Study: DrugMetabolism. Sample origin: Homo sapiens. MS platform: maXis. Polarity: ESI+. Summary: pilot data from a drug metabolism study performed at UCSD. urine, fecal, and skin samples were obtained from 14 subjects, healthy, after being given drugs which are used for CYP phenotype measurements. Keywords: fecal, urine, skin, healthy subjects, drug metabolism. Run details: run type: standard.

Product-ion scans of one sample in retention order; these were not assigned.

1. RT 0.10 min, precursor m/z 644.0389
strong (>30%): 495.8684 522.2593 558.8318 640.9963
medium (5-30%): 476.8108 498.3609 510.8292 526.7117 528.3911 603.0100 604.0362 604.9974

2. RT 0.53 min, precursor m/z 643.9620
strong (>30%): 200.9767 348.8923 358.9641 383.9512 409.3467 501.9522 522.0359 543.9912 549.8815 567.2877 602.0209 603.0374 606.7943

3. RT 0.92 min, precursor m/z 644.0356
strong (>30%): 370.8865 455.9996 468.8562 516.8274 562.9780 641.0063
medium (5-30%): 394.9406 494.7734 558.7890 597.0308 599.7873 624.0048

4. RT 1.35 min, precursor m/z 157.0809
strong (>30%): 157.0817
medium (5-30%): 106.9924 124.9985 128.9852 133.9790 153.9569 154.9705
weak (<5%): 135.9417

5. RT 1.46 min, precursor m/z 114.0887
strong (>30%): 114.0889
medium (5-30%): 90.9452

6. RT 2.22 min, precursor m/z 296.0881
strong (>30%): 123.1150 193.0169 195.1101 201.0419 203.0160 213.0019 213.9249 223.0144 235.0977 236.0737 240.0676 243.8530 245.9071 253.0027 262.0184 283.9024

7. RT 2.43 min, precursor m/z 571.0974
strong (>30%): 301.0728
medium (5-30%): 293.0146 302.0750 303.0710
weak (<5%): 279.0936

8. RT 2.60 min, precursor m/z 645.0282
strong (>30%): 120.9815 475.7773 479.3478 482.7222 484.9188 506.9937 509.9572 520.9515 523.1808 528.7594 539.9116 545.7294 602.0209 620.9526 645.0322
medium (5-30%): 540.7598 598.9743

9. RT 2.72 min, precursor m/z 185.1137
strong (>30%): 185.1149
medium (5-30%): 84.9538 149.0361 163.0006 163.1172
weak (<5%): 75.0214 123.9410 128.9521 133.9772 141.0656 142.9423 142.9656 161.9996 181.9492

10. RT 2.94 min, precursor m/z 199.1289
strong (>30%): 199.1289
medium (5-30%): 80.9424 99.0388 112.1180 136.0130 137.1320 159.0911 163.0736 166.9906 170.1519 174.9769 176.0196 177.9713 194.9926
weak (<5%): 101.9813 175.9818

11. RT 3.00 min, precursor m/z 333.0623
strong (>30%): 333.0667
medium (5-30%): 80.9450 149.0548 177.0296 265.0802 288.9499 317.0483
weak (<5%): 149.1448 160.0241 263.0974

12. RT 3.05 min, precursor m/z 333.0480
strong (>30%): 80.9448 82.9407 113.1292 149.0556 194.9593 209.1287 228.0594 250.9380 256.9451 287.8441 295.1415 300.9896 328.9313 331.1189
medium (5-30%): 197.0526 284.9289
